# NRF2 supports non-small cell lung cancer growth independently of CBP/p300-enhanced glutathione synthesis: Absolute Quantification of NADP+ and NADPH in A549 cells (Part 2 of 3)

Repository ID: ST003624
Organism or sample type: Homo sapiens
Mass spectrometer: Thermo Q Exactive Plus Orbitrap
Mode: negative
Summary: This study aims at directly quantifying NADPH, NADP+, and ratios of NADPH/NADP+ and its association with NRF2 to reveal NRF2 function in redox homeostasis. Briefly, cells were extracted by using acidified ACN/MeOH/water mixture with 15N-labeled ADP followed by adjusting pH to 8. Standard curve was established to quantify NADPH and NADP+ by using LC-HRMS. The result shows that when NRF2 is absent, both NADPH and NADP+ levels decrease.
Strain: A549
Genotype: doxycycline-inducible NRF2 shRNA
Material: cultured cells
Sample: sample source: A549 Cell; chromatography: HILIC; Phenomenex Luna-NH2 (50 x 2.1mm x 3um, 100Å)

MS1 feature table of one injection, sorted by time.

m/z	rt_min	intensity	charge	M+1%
214.034	1.57	7.5e5	-	-
301.066	1.57	1.8e5	-	-
290.024	1.57	9.9e4	-	-
359.045	1.57	8.8e4	-	-
327.021	1.57	8.0e4	-	-
375.019	1.57	6.2e4	-	-
266.005	1.57	3.9e5	1	10
147.043	1.57	2.2e5	-	-
129.020	1.57	7.4e4	-	-
228.049	1.58	1.8e6	1	8
88.041	1.58	1.3e6	-	-
250.031	1.58	1.1e6	1	8
229.998	1.58	1.0e6	-	-
184.002	1.58	3.8e5	-	-
115.004	1.58	2.0e5	-	-
331.046	1.58	1.6e5	-	-
423.995	1.58	8.9e4	-	-
317.030	1.58	6.2e4	-	-
353.038	1.58	6.1e4	-	-
326.017	1.58	6.9e5	-	-
315.081	1.58	3.5e5	1	17
353.028	1.58	8.8e4	-	-
248.007	1.58	7.3e4	-	-
142.021	1.59	1.2e6	-	-
132.982	1.59	8.6e5	-	-
337.063	1.59	1.5e5	-	-
394.005	1.59	1.0e5	-	-
305.997	1.59	8.0e4	-	-
176.895	1.59	7.5e4	-	-
215.983	1.59	6.1e4	-	-
99.007	1.59	9.5e5	-	-
76.970	1.60	3.2e5	-	-
135.971	1.61	1.0e6	-	-
332.034	1.61	1.7e5	-	-
320.011	1.61	1.5e5	-	-
341.991	1.61	1.1e5	-	-
662.103	1.62	7.6e5	1	24
146.040	1.62	3.7e5	-	-
245.017	1.62	2.4e5	-	-
540.055	1.62	2.1e5	1	22
408.021	1.62	2.1e5	1	12
402.003	1.62	8.8e4	-	-
348.008	1.62	7.4e4	-	-
164.003	1.63	6.3e4	-	-
132.982	1.64	8.5e5	-	-
175.043	1.64	1.5e6	-	-
744.106	1.64	1.0e5	-	-
490.024	1.64	8.1e4	-	-
88.041	1.65	1.1e6	-	-
99.007	1.66	9.0e5	-	-
301.167	1.66	9.7e4	-	-
195.906	1.67	6.4e4	-	-
84.952	1.67	9.8e5	-	-
94.981	1.67	9.1e5	-	-
73.030	1.67	5.2e5	-	-
137.967	1.68	6.4e4	-	-
148.008	1.68	7.6e5	-	-
128.036	1.69	1.7e6	-	-
80.965	1.71	9.4e4	-	-
175.043	1.71	1.5e6	-	-
89.025	1.71	3.3e5	-	-
172.101	1.72	7.2e4	-	-
177.964	1.72	6.5e4	-	-
135.971	1.73	1.0e6	-	-
94.981	1.73	9.7e5	-	-
146.041	1.73	2.9e5	-	-
132.982	1.73	7.2e5	-	-
124.002	1.74	2.3e5	-	-
61.021	1.74	8.1e4	-	-
144.046	1.74	7.1e4	-	-
374.245	1.74	6.2e4	-	-
320.997	1.75	1.1e5	-	-
175.043	1.76	1.6e6	-	-
78.919	1.76	6.8e4	-	-
291.008	1.76	1.3e5	-	-
65.015	1.77	1.7e6	-	-
135.972	1.77	7.9e5	-	-
94.981	1.78	9.4e5	-	-
167.021	1.78	2.2e5	-	-
84.951	1.79	1.2e6	-	-
83.025	1.79	3.4e5	-	-
76.970	1.79	3.4e5	-	-
173.108	1.79	1.1e5	-	-
136.975	1.79	6.9e4	-	-
94.981	1.80	9.7e5	-	-
130.088	1.81	1.2e5	-	-
65.015	1.81	1.7e6	-	-
112.986	1.81	4.1e5	-	-
478.987	1.81	1.2e5	-	-
486.974	1.81	6.7e4	-	-
305.023	1.82	4.0e5	-	-
463.013	1.82	3.6e5	-	-
545.016	1.82	1.1e5	-	-
202.978	1.82	7.9e4	-	-
129.006	1.82	7.6e4	-	-
281.249	1.82	6.5e4	-	-
314.981	1.82	6.6e5	-	-
136.937	1.82	3.3e5	-	-
155.002	1.82	2.2e5	-	-
157.124	1.82	1.8e5	-	-
224.024	1.83	2.0e5	-	-
217.024	1.83	1.1e5	-	-
172.081	1.84	3.3e5	-	-
332.982	1.84	1.8e5	-	-
219.999	1.84	1.7e5	-	-
448.997	1.84	1.3e5	-	-
540.002	1.84	6.5e4	-	-
216.973	1.84	6.1e4	-	-
381.010	1.85	1.4e6	-	-
94.981	1.85	9.3e5	-	-
160.977	1.85	6.3e5	-	-
301.011	1.85	1.3e5	-	-
524.983	1.85	1.0e5	-	-
68.014	1.85	7.9e4	-	-
284.991	1.85	1.7e6	-	-
366.994	1.85	3.5e5	-	-
396.983	1.85	2.6e5	-	-
378.986	1.85	2.1e5	-	-
458.000	1.85	1.7e5	-	-
270.975	1.85	1.6e5	-	-
174.985	1.85	6.4e4	-	-
442.980	1.86	3.0e5	-	-
496.989	1.86	1.4e5	-	-
315.984	1.86	6.9e4	-	-
135.972	1.86	7.6e5	-	-
218.999	1.86	6.9e5	-	-
204.991	1.86	1.8e5	-	-
300.965	1.86	1.7e5	-	-
94.981	1.87	1.0e6	-	-
270.926	1.88	1.7e5	-	-
382.013	1.88	1.5e5	-	-
285.994	1.88	1.4e5	-	-
121.030	1.89	2.2e5	-	-
224.993	1.89	2.2e5	-	-
90.972	1.89	1.7e5	-	-
472.970	1.89	1.1e5	-	-
621.003	1.89	1.0e5	-	-
554.973	1.89	7.0e4	-	-
65.015	1.89	1.8e6	-	-
132.982	1.89	1.5e6	-	-
456.996	1.89	1.1e6	-	-
360.977	1.89	1.1e6	-	-
538.999	1.89	2.9e5	-	-
532.982	1.89	2.2e5	1	20
116.929	1.89	1.6e5	-	-
302.999	1.89	1.6e5	-	-
346.961	1.89	9.9e4	-	-
414.985	1.90	1.7e5	-	-
178.986	1.90	2.0e5	-	-
135.971	1.91	8.1e5	-	-
172.081	1.91	3.2e5	-	-
206.980	1.91	3.1e5	-	-
217.995	1.91	6.3e4	-	-
199.988	1.91	1.6e5	-	-
614.986	1.91	1.3e5	-	-
155.947	1.92	7.2e5	-	-
361.981	1.92	1.0e5	-	-
217.034	1.93	6.0e4	-	-
84.951	1.94	1.0e6	-	-
136.937	1.95	3.6e5	-	-
84.952	1.96	1.0e6	-	-
73.030	1.96	5.1e5	1	5
76.970	1.96	3.4e5	-	-
217.027	1.96	7.9e4	-	-
94.981	1.96	9.6e5	-	-
216.979	1.96	7.0e4	-	-
91.030	1.97	6.6e4	-	-
65.015	1.98	1.3e6	-	-
235.182	1.98	1.9e5	-	-
80.917	1.98	6.7e4	-	-
216.983	1.99	9.7e4	-	-
76.970	2.00	3.8e5	-	-
141.026	2.00	1.1e5	-	-
135.971	2.00	8.2e5	-	-
65.015	2.01	1.5e6	-	-
155.002	2.01	2.9e5	-	-
114.056	2.01	6.3e4	-	-
175.043	2.01	1.4e6	-	-
84.951	2.01	1.1e6	-	-
304.061	2.02	1.2e5	-	-
172.081	2.03	2.9e5	-	-
76.970	2.04	3.4e5	-	-
269.013	2.05	6.1e4	-	-
65.015	2.06	1.4e6	-	-
84.951	2.06	1.1e6	-	-
286.912	2.06	7.7e4	-	-
175.043	2.07	1.7e6	-	-
68.996	2.07	1.8e5	-	-
289.116	2.07	1.5e5	-	-
78.959	2.07	8.3e5	-	-
187.010	2.07	3.6e5	-	-
184.010	2.07	9.8e4	-	-
216.982	2.07	9.0e4	-	-
360.017	2.07	8.3e4	-	-
129.056	2.08	8.5e4	-	-
61.021	2.08	8.7e4	-	-
283.029	2.09	2.4e5	-	-
387.118	2.09	9.4e4	-	-
149.046	2.09	6.6e4	-	-
445.054	2.09	7.2e4	-	-
